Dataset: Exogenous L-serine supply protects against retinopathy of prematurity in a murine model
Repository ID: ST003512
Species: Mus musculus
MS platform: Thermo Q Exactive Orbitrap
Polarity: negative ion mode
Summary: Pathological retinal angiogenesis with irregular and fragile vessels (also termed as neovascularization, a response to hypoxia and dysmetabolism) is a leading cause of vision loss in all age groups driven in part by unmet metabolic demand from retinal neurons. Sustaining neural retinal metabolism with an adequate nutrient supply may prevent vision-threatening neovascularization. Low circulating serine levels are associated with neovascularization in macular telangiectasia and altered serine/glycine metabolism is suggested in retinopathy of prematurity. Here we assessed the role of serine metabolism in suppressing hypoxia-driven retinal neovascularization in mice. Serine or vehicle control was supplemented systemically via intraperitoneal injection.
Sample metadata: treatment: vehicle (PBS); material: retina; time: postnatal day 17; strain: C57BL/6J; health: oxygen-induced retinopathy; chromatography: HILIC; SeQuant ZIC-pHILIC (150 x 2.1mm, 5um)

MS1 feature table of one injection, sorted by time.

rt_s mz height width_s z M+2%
53 121.0505 9.7e5 150 - -
53 133.0504 9.3e5 140 1 -
53 82.0397 9.0e5 139 1 5
53 120.0552 8.5e5 154 - -
53 163.0610 8.5e5 142 1 -
53 136.0501 6.5e5 143 - -
53 148.0501 6.3e5 146 1 -
53 118.0396 5.9e5 152 - -
53 122.0345 5.4e5 143 1 -
53 186.0770 5.1e5 152 - -
53 150.0657 4.8e5 187 - -
53 134.0345 4.4e5 155 - -
53 123.0549 4.2e5 188 - -
53 147.0661 4.1e5 187 - -
53 124.0501 3.7e5 185 - -
53 162.0657 3.2e5 185 - -
53 95.0238 3.1e5 143 - -
53 172.0613 2.9e5 185 - -
53 82.0285 2.8e5 26 - -
53 189.0767 2.7e5 150 - -
53 107.0237 2.5e5 69 - -
53 108.0189 2.4e5 143 - -
53 96.0554 2.2e5 171 - -
53 202.0719 2.1e5 136 - -
53 190.0719 2.0e5 183 - -
53 111.0550 1.9e5 187 - -
53 161.0453 1.9e5 142 - -
53 160.0501 1.8e5 110 - -
53 158.0456 1.7e5 137 - -
53 161.0817 1.6e5 149 - -
53 134.0708 1.5e5 188 - -
53 225.0880 1.4e5 184 - -
53 108.0553 1.4e5 143 - -
53 117.0192 1.4e5 130 - -
53 89.0132 1.3e5 136 - -
53 146.0344 1.2e5 146 - -
53 162.0769 1.2e5 150 - -
53 97.0394 1.2e5 166 - -
53 211.0723 1.1e5 90 - -
53 119.0236 1.1e5 142 - -
53 160.0613 1.1e5 143 - -
53 148.0613 1.1e5 101 - -
60 108.0382 1.9e5 135 - -
61 110.0345 5.5e5 136 - -
63 106.0200 1.8e5 12 - -
77 106.0597 1.4e5 7 - -
78 146.0708 2.1e5 187 - -
80 213.0880 2.0e5 185 - -
80 106.0197 1.9e5 30 - -
81 76.9687 7.4e5 247 - -
105 82.0285 3.0e5 31 - -
105 106.0593 2.0e5 8 - -
114 106.0592 1.6e5 13 - -
122 106.0193 1.2e5 14 - -
132 106.0202 1.5e5 10 - -
137 82.0285 2.0e5 32 - -
141 106.0589 1.3e5 17 - -
145 106.0195 1.5e5 12 - -
147 130.0396 7.8e5 152 - -
147 171.0661 6.0e5 187 - -
147 90.0085 5.5e5 33 - -
147 82.0285 2.4e5 63 - -
147 187.0610 1.8e5 145 - -
147 185.0817 1.4e5 156 1 29
149 106.0203 1.2e5 7 - -
151 106.0195 1.5e5 12 - -
158 834.5276 4.5e5 25 1 14
159 906.5270 3.6e5 13 1 -
159 747.5167 2.0e5 12 1 15
159 883.5321 1.9e5 18 1 -
159 882.5269 1.1e5 16 - -
161 878.4960 1.4e6 13 1 18
161 857.5170 3.5e5 25 1 16
161 885.5478 3.4e5 38 1 18
161 438.7436 1.7e5 13 2 -
161 865.5005 1.6e5 12 1 22
163 194.9724 1.6e5 10 - -
163 264.1389 1.4e5 13 2 -
164 265.0658 2.8e5 7 - -
164 106.0594 2.0e5 10 - -
164 293.0202 1.7e5 15 - -
166 265.2240 8.8e5 11 1 -
166 293.1780 5.8e5 11 - -
166 204.0873 3.4e5 19 - -
166 834.5052 2.3e5 15 1 16
166 165.0394 1.3e5 13 - -
166 337.2041 1.2e5 11 - -
166 195.9676 1.1e5 11 - -
168 265.1465 1.3e8 11 1 4
168 331.2630 5.8e5 12 1 -
168 309.1729 4.5e5 13 1 -
168 355.2630 4.1e5 12 1 -
168 353.1991 2.6e5 11 1 -
168 250.1436 2.4e5 11 - -
168 309.2212 2.2e5 16 1 -
168 357.2787 1.9e5 12 1 -
168 397.2253 1.6e5 11 - -
168 263.1310 1.6e5 12 - -
168 291.1989 1.2e5 11 - -
170 283.2629 1.9e7 14 1 1
170 327.2317 1.8e7 10 1 2
170 303.2317 1.6e7 10 1 2
170 281.2473 7.3e6 12 1 -
170 305.2473 9.7e5 10 1 -
170 329.2472 7.6e5 10 1 -
170 307.2630 3.2e5 14 1 -
170 285.2210 2.0e5 21 1 -
170 309.2787 1.7e5 12 - -
170 237.1155 1.6e5 10 - -
170 277.1832 1.1e5 10 - -
172 255.2318 3.1e7 10 1 1
172 279.2317 1.7e6 10 1 -
172 253.2162 1.4e6 10 1 -
172 866.5530 4.0e5 20 1 12
172 279.1259 3.8e5 10 - -
172 301.2161 3.5e5 10 1 -
172 305.1746 2.9e5 10 1 -
172 762.5064 2.7e5 34 1 -
172 106.0199 1.7e5 23 - -
172 277.2159 1.7e5 10 - -
172 297.2422 1.4e5 10 - -
173 227.2004 2.2e6 10 1 -
173 281.1416 1.5e6 9 1 5
173 374.2436 1.1e6 10 1 -
173 329.0456 4.3e5 10 - -
173 205.1584 2.7e5 8 - -
173 219.1742 1.6e5 10 - -
173 241.2161 1.6e5 12 - -
173 792.5377 1.5e5 32 1 -
173 269.2471 1.2e5 14 - -
175 252.0722 2.2e6 10 1 9
175 225.1847 2.0e5 9 - -
175 894.5841 1.9e5 29 1 22
175 842.5533 1.6e5 22 1 25
175 255.3045 1.6e5 12 - -
175 107.0366 1.2e5 19 - -
175 213.1847 1.2e5 8 - -
175 223.1691 1.1e5 8 - -
176 199.1689 1.2e6 10 1 -
178 221.1533 7.1e5 9 1 -
178 236.0949 6.5e5 10 1 6
178 230.9955 3.1e5 9 - -
180 293.1746 4.1e6 10 1 1
180 236.1040 9.3e5 10 1 -
180 185.1532 2.0e5 10 1 -
180 220.1454 1.8e5 10 - -
182 106.0396 2.3e7 177 1 -
182 107.0237 2.4e5 119 - -
182 116.0240 2.4e5 31 - -
183 220.0822 2.0e5 15 1 17
183 821.5724 1.4e5 69 - -
185 236.0772 1.2e7 8 1 8
185 188.1100 1.2e7 8 1 3
185 171.1375 1.6e6 8 1 -
185 116.0525 8.7e5 8 - -
185 297.1364 4.2e5 8 1 -
185 237.0767 1.5e5 8 1 51
187 165.0393 3.8e5 8 - -
187 94.9957 3.7e5 7 - -
187 173.0236 3.2e5 8 - -
188 329.1892 2.4e5 8 1 -
188 80.9639 2.1e5 13 - -
188 126.0157 2.0e5 8 - -
190 157.1219 2.2e6 7 1 -
190 568.2669 2.0e5 15 1 -
190 599.3189 1.3e5 16 1 -
190 524.2970 1.1e5 18 1 -
192 220.0999 3.2e5 7 1 -
192 229.9348 1.1e5 12 - -
193 524.2769 5.3e5 16 1 -
195 227.2002 5.8e5 11 - -
195 480.3081 2.6e5 20 1 -
195 584.3555 1.6e5 21 1 -
195 571.2873 1.4e5 13 1 -
195 194.9722 1.4e5 16 - -
195 500.2770 1.4e5 15 1 -
195 196.0614 1.1e5 31 - -
197 556.3239 7.3e5 13 1 5
197 150.0003 5.8e5 8 - -
197 409.2346 1.9e5 14 1 -
197 225.1846 1.7e5 10 - -
198 143.1062 2.7e5 8 - -
198 452.2769 2.5e5 11 1 -
200 199.1688 4.4e5 7 1 -
201 112.9840 1.5e7 6 1 -
201 68.9944 1.8e6 6 - -
203 265.1467 3.7e6 7 1 4
203 213.9624 2.5e6 9 1 6
203 116.9330 6.0e5 51 - -
203 242.1748 5.8e5 6 1 -
203 327.2317 1.8e5 6 - -
204 114.9348 1.5e6 51 - -
204 236.0771 4.6e5 6 - -
204 188.1100 4.3e5 6 - -
207 165.9624 7.5e5 13 - -
207 123.9006 2.7e5 13 - -
214 820.5689 3.0e5 69 - -
214 165.9383 2.3e5 12 1 9
214 106.0591 1.1e5 17 - -
217 165.9774 3.3e7 12 1 9
217 166.9770 3.3e5 12 - -
217 794.5532 1.4e5 61 1 -
217 791.5411 1.2e5 37 - -
220 166.0170 2.2e5 11 - -
221 134.0054 1.4e7 20 1 4
221 790.5373 2.6e5 34 - -
221 197.9674 2.5e5 18 1 10
221 848.6001 1.2e5 61 - -
222 106.0196 1.3e5 16 - -
223 130.0396 4.5e5 10 - -
227 106.0594 1.6e5 8 - -
233 144.0551 2.6e5 121 - -
233 198.0770 2.5e5 132 - -
233 183.0660 1.6e5 108 - -
233 200.0926 1.5e5 108 1 -
233 156.0551 1.4e5 94 - -
233 201.0767 1.2e5 109 - -
233 212.0927 1.1e5 123 - -
233 766.5386 1.1e5 46 - -
236 106.0200 1.5e5 25 - -
242 91.0208 3.8e5 16 - -
242 265.1466 2.1e5 17 1 -
246 106.0595 1.7e5 13 - -
254 130.0395 7.4e5 124 1 -
258 192.0143 4.5e5 19 - -
258 106.0590 1.6e5 19 - -
261 82.0285 2.0e5 33 - -
262 144.0473 8.1e5 24 - -
268 106.0201 1.6e5 9 - -
277 121.0392 9.0e5 17 1 -
278 125.0341 1.7e5 28 - -
283 106.0595 1.5e5 6 - -
287 82.9528 1.5e5 10 - -
296 81.0445 4.4e5 111 1 -
296 108.0189 2.3e5 93 - -
296 138.0657 2.1e5 95 - -
296 165.0766 1.2e5 118 - -
296 117.0192 1.2e5 111 - -
297 107.0348 5.8e6 232 1 -
297 132.0552 1.5e6 120 1 -
297 131.0348 1.2e6 202 1 -
297 92.0241 8.3e5 158 1 -
297 105.0444 5.7e5 120 - -
297 122.0345 5.0e5 119 1 -
297 159.0660 4.6e5 121 - -
297 134.0344 4.0e5 122 - -
297 147.0660 3.7e5 125 - -
297 68.0129 2.5e5 8 - -
297 177.0766 2.5e5 118 - -
297 149.0453 2.5e5 120 - -
297 82.0285 2.3e5 15 - -
297 95.0238 2.2e5 131 - -
297 173.0817 2.0e5 120 - -
297 106.0196 1.9e5 14 - -
297 184.0613 1.7e5 108 - -
297 106.0589 1.5e5 25 - -
297 210.0770 1.5e5 109 - -
306 157.0504 7.4e5 121 - -
306 90.0084 4.9e5 94 - -
306 187.0610 1.9e5 118 1 -
306 106.0596 1.8e5 5 1 -
306 89.0132 1.7e5 18 - -
306 160.0500 1.6e5 121 - -
306 173.0453 1.2e5 98 - -
309 110.9743 1.8e5 13 - -
310 215.8362 1.7e5 9 - -
311 126.9035 6.2e5 9 - -
312 106.0202 1.2e5 6 - -
315 172.9564 2.2e5 39 - -
315 154.9458 1.3e5 37 - -
318 106.0195 1.3e5 12 - -
327 111.0185 5.2e5 17 1 -
331 135.9881 1.3e5 16 - -
335 119.9932 2.6e6 18 1 7
337 104.0161 9.1e5 17 1 14
337 151.9830 3.7e5 15 - -
337 80.9639 1.4e5 40 - -
337 87.0075 1.3e5 17 - -
343 106.0591 1.1e5 18 - -
352 103.0387 4.0e5 18 - -
356 189.0325 2.2e6 22 1 3
356 155.0447 5.9e5 22 1 -
357 456.1294 2.7e5 15 - -
357 329.0838 1.3e5 17 - -
357 134.0181 1.3e5 7 - -
358 111.0550 1.8e5 32 - -
359 134.0171 1.4e5 7 - -
359 106.0196 1.3e5 9 - -
362 181.0490 2.4e5 17 1 -
362 132.0110 2.3e5 20 1 -
362 135.0427 2.3e5 19 1 -
362 541.1703 1.3e5 12 1 -
362 106.0202 1.2e5 5 - -
363 134.0456 1.8e7 20 1 -
363 106.0596 1.4e5 16 - -
364 266.0883 3.8e5 7 1 -
364 533.1848 2.8e5 14 1 -
364 82.0285 2.0e5 53 - -
364 68.0129 1.6e5 11 - -
365 134.0169 1.6e5 6 - -
368 134.0179 1.3e5 12 - -
371 196.0270 1.9e6 20 1 3
371 106.0201 1.2e5 10 - -
373 166.0164 3.1e6 19 1 3
373 265.1467 1.8e5 5 - -
375 107.0237 1.3e5 74 - -
377 106.0196 1.1e5 9 - -
378 172.9564 3.3e5 22 - -
378 154.9458 1.7e5 21 - -
379 178.0165 7.1e5 17 1 4
387 218.1019 3.8e6 22 1 -
393 106.0196 1.2e5 9 - -
397 462.1715 2.7e5 13 1 -
398 83.0237 1.2e6 47 - -
401 152.0007 4.6e5 17 1 3
402 111.0185 3.8e6 18 1 -
403 243.0609 1.6e6 15 1 -
403 306.0566 2.7e5 16 1 -
403 487.1304 1.9e5 13 1 -
403 279.0377 1.1e5 18 1 -
412 89.0376 2.7e5 6 - -
412 106.0196 1.2e5 7 - -
413 89.0076 7.5e5 6 - -
413 186.0439 1.2e5 5 - -
416 89.0379 8.0e5 4 1 -
417 89.0382 8.1e5 8 1 -
417 105.0444 2.8e5 15 - -
417 106.0596 1.3e5 15 - -
419 89.0379 1.0e6 9 1 -
419 191.0182 8.2e5 17 1 -
419 129.0177 5.2e5 17 1 -
420 186.0440 3.2e5 13 - -
420 87.0075 1.5e5 17 - -
420 71.0125 1.1e5 14 - -
421 89.0228 8.5e7 13 1 1
421 103.0386 2.1e6 15 1 -
421 187.0404 1.4e6 14 1 2
421 221.0108 3.6e5 12 1 -
421 270.9742 1.8e5 15 - -
421 288.9848 1.3e5 15 - -
424 89.0074 1.0e6 6 1 -
424 190.0719 1.5e5 47 - -
425 89.0080 5.9e5 4 1 -
425 89.0075 2.9e5 8 1 -
426 89.0382 8.4e5 5 - -
426 146.0442 1.4e5 13 - -
426 160.0597 1.3e5 13 - -
428 135.0296 4.3e6 15 1 -
428 157.0115 1.4e5 15 - -
433 81.0445 2.0e5 49 - -
434 91.0288 6.6e5 28 1 -
434 120.0552 3.7e5 37 - -
434 105.0444 2.7e5 32 - -
435 124.9899 2.6e6 13 1 3
439 164.0701 2.2e6 15 - -
443 174.0974 6.6e5 14 - -
443 165.0735 1.7e5 15 1 -
447 148.0501 2.5e5 21 - -
449 172.9564 5.8e5 21 - -
449 217.0816 4.7e5 16 1 -
452 154.9458 3.1e5 21 - -
452 189.0389 2.1e5 13 1 -
456 128.0087 2.3e5 8 - -
460 128.0338 3.9e6 16 1 -
461 266.9944 1.9e5 17 - -
461 134.0477 1.8e5 16 - -
462 267.1523 2.0e5 17 1 -
464 142.9971 1.9e5 11 - -
464 320.0610 1.8e5 14 1 -
465 267.0722 3.1e7 15 1 1
465 135.0297 7.6e6 15 1 -
465 535.1530 1.3e6 13 1 4
465 268.0697 3.6e5 15 1 -
465 289.0543 1.3e5 20 - -
467 130.0396 1.7e5 53 - -
470 80.9155 1.3e6 12 - -
470 78.9176 1.1e6 12 - -
470 346.9984 3.5e5 9 1 90
470 222.7635 3.3e5 12 - -
470 224.7615 2.5e5 12 - -
470 220.7655 1.2e5 13 - -
471 169.8481 4.8e5 15 - -
471 167.8501 3.3e5 15 - -
471 171.8462 1.2e5 16 - -
472 270.9447 9.9e5 12 1 97
474 91.0288 3.6e5 39 - -
474 119.0335 1.2e5 16 - -
477 254.0141 1.4e5 24 1 -
482 130.0858 2.7e6 16 1 -
482 146.0444 5.5e5 15 - -
484 151.0246 3.1e6 14 1 -
484 137.1030 4.9e5 14 - -
486 187.0710 3.5e5 14 1 -
486 171.0661 1.2e5 45 - -
493 185.0206 2.5e5 16 1 -
494 154.9458 3.1e5 27 - -
495 172.9565 5.8e5 36 - -
498 287.0509 3.3e5 14 1 -
498 105.9346 1.3e5 44 - -
500 111.0186 2.3e5 14 1 -
